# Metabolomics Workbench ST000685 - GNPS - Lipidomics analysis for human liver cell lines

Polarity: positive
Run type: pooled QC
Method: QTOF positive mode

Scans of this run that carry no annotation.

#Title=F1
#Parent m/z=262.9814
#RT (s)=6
262.982: 100
104.992: 66
143.054: 16
180.977: 10
101.009: 10
203.075: 8
204.936: 8
203.115: 6
128.952: 6
82.997: 5
132.136: 4
143.018: 4
221.132: 4
139.041: 4
162.023: 3
119.017: 2
101.949: 2
164.913: 2
162.004: 2
203.022: 2
221.083: 2
119.030: 2

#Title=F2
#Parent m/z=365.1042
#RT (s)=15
365.106: 100
203.052: 17
185.041: 6
282.976: 1
304.914: 1
222.961: 1
346.948: 1
216.920: 1
128.952: 1
88.113: 1
320.296: 1
323.131: 1
323.159: 1
204.939: 1
306.937: 1
306.967: 1
304.948: 1
305.039: 1
305.098: 1
301.020: 1

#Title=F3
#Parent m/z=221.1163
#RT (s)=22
138.934: 100
80.947: 39
105.032: 29
138.903: 18
175.150: 15
149.020: 6
51.026: 5
193.154: 5
104.989: 5
93.065: 4
120.960: 4
109.066: 4
161.092: 3
119.081: 2

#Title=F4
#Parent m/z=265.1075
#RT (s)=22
149.023: 100
114.892: 78
112.895: 39
116.892: 22
121.025: 9
100.915: 5
122.964: 4
81.069: 3
100.925: 2

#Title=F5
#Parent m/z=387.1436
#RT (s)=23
112.894: 100
114.892: 64
270.828: 32
222.975: 22
268.829: 22
288.801: 22
305.074: 21
305.055: 20
304.941: 19
305.130: 12
246.782: 12
286.972: 11
206.982: 11
304.740: 10
222.940: 10
289.081: 10
252.854: 10
136.938: 10
140.936: 10
254.853: 9
327.076: 9
138.937: 8

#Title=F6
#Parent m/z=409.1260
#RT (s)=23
310.847: 100
114.892: 76
112.895: 68
212.869: 32
268.830: 24
136.939: 22
409.128: 16
234.915: 11
308.850: 11
276.901: 9
210.872: 8
292.874: 8
138.937: 7
252.856: 7
236.915: 6
244.954: 4
268.998: 3

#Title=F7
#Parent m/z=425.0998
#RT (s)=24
112.895: 100
268.830: 81
260.927: 64
292.875: 37
425.101: 35
114.892: 17
96.921: 15
284.969: 13
327.041: 9
202.969: 8
276.900: 6
120.965: 6
284.802: 5
260.761: 4
252.854: 3
136.940: 3
290.905: 3
342.762: 3
268.998: 2
343.035: 2
365.122: 2
186.993: 2

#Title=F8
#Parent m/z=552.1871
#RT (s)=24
114.893: 100
294.874: 96
300.945: 87
112.895: 79
292.875: 72
136.939: 68
296.869: 68
289.898: 62
454.915: 61
454.807: 60
218.945: 53
453.904: 50
322.711: 49
413.122: 47
470.784: 47
276.901: 38
116.889: 37
234.918: 33
286.796: 33
270.826: 32
316.923: 31
320.713: 30

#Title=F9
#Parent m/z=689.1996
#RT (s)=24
689.202: 100
590.805: 23
492.827: 22
292.876: 21
490.825: 16
332.895: 15
294.874: 15
591.810: 13
136.939: 11
114.893: 10
234.916: 10
316.920: 10
607.139: 10
278.899: 10
112.894: 10
296.871: 9
310.846: 8
524.966: 7
590.993: 7
591.154: 7
588.790: 7
508.791: 7

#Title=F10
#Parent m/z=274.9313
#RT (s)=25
274.932: 100
94.929: 30
136.938: 9
116.892: 8
80.952: 7
114.892: 6
201.112: 5
176.932: 5
214.951: 5
258.068: 5
176.874: 4
215.090: 3
192.986: 3
192.964: 2
185.116: 2
118.888: 2
193.018: 2
258.129: 1
239.184: 1
226.119: 1
205.121: 1
193.000: 1

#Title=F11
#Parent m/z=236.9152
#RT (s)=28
138.937: 100
136.939: 49
236.914: 14
176.874: 2

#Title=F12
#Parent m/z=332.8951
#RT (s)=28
136.939: 100
234.916: 68
332.894: 12
176.874: 2

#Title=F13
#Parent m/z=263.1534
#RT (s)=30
263.154: 100
136.976: 81
104.992: 33
180.966: 33
101.008: 13
246.138: 12
98.925: 12
94.929: 10
121.002: 9
161.064: 8
119.050: 7
125.092: 7
176.932: 7
78.936: 6
187.106: 6
186.101: 6
143.020: 5
143.047: 5
203.110: 5
245.115: 5
245.221: 5
131.088: 5

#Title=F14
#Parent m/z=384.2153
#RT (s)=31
384.215: 100
367.267: 28
302.144: 11
136.940: 9
301.952: 6
218.945: 6
175.132: 5
59.051: 5
137.944: 4
285.977: 3
149.022: 3
117.092: 3
220.942: 3
301.167: 2
194.055: 2
366.202: 2
203.972: 2
250.112: 2
367.213: 2
197.061: 2
193.051: 2
288.935: 1

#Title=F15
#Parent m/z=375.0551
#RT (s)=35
149.061: 100
293.181: 97
302.184: 50
277.086: 45
112.896: 33
302.200: 23
292.857: 23
314.923: 16
292.873: 15
292.202: 15
256.981: 14
88.114: 13
57.070: 7
136.937: 5

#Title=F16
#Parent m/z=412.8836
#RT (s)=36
398.243: 100
395.242: 44
371.081: 24
105.069: 21
352.871: 18
312.165: 17
88.113: 15
105.073: 13
135.075: 11
112.893: 7
227.104: 5

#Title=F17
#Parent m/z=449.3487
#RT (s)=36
449.348: 100
74.097: 19
376.259: 10

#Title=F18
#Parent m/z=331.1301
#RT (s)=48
331.129: 100
175.015: 45
275.070: 6
231.084: 6
98.983: 5
282.218: 4
314.151: 3
176.990: 3
71.048: 2
77.039: 2
227.045: 2
57.073: 2
83.048: 2
174.992: 2
101.058: 2
55.060: 2
177.003: 2
181.028: 1
314.231: 1
313.229: 1
91.053: 1
129.071: 1

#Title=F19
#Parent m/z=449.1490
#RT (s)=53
393.088: 100
449.148: 72
337.025: 44
74.098: 11
260.990: 5
83.047: 4
376.266: 3
431.890: 2
367.144: 2
355.198: 2

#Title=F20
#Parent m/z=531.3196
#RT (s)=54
531.319: 100
59.062: 13
489.119: 7
387.191: 2
425.150: 2
475.153: 2
331.132: 2
351.132: 2
514.385: 1
529.665: 1
529.448: 1
221.117: 1
471.189: 1
373.147: 1
513.318: 1
513.334: 1

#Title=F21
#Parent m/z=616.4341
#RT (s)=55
230.247: 100
599.436: 54
274.273: 20
557.169: 14
459.280: 13
133.085: 12
177.113: 10
265.161: 9
614.489: 7
89.061: 7
273.244: 6
498.148: 5
555.415: 5
309.187: 4
581.407: 4
229.213: 4
221.136: 3
453.363: 3
185.189: 3
599.557: 3
371.225: 3
175.095: 3

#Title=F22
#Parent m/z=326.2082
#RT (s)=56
326.209: 100
309.227: 5
201.128: 4
237.140: 3
221.111: 2
197.083: 2
308.258: 2
226.180: 2
59.051: 2
163.075: 2
309.218: 1
251.000: 1
238.156: 1
95.087: 1
291.220: 1
85.101: 1
85.063: 1
309.204: 1
98.981: 1

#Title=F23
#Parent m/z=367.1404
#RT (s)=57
367.141: 100
88.112: 6
307.220: 3
307.193: 2
230.248: 2
284.973: 1
253.180: 1
350.256: 1
317.210: 1
89.115: 1

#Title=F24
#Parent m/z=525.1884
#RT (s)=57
525.189: 100
452.166: 5
445.291: 4
320.921: 4
98.986: 4
445.278: 1
378.098: 1
377.093: 1
210.948: 1
206.977: 1
202.974: 1
337.178: 1

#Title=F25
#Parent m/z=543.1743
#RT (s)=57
543.176: 100
487.103: 13
230.253: 3
541.456: 2
483.237: 2
231.248: 1
270.194: 1
461.107: 1
378.967: 1
184.072: 1
507.205: 1
98.983: 1

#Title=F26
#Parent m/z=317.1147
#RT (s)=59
317.115: 100
300.263: 14
256.965: 13
282.249: 12
274.971: 4
98.975: 4
271.205: 3
268.194: 2
299.207: 2
212.233: 2
197.140: 2
163.112: 2
133.101: 2
213.246: 2
299.255: 2
152.117: 1
123.116: 1
56.062: 1
214.250: 1
282.213: 1
155.147: 1
250.188: 1

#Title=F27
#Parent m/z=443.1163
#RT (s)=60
443.113: 100
360.956: 14
119.086: 1

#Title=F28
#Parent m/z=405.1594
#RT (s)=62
349.096: 100
388.194: 84
332.132: 37
405.157: 28
175.014: 25
261.106: 24
293.034: 20
122.065: 14
331.133: 12
268.129: 5
232.083: 5
93.072: 5
247.166: 3
105.069: 3
57.078: 2

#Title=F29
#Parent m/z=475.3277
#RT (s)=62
475.328: 100
363.174: 22
307.106: 6
333.137: 6
88.113: 6
251.047: 6
256.963: 6
458.304: 5
419.232: 4
414.954: 3
331.132: 3
317.117: 3
197.167: 2
89.115: 2
332.143: 2
393.178: 1
175.022: 1

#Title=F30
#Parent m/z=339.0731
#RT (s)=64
339.072: 100
128.049: 62
156.043: 56
256.963: 11
274.975: 8
183.025: 4
278.956: 3
321.279: 2
321.054: 2
153.028: 2
283.108: 2
322.075: 2
321.215: 2
321.239: 2
77.039: 2
246.079: 1
135.050: 1
98.974: 1
214.954: 1
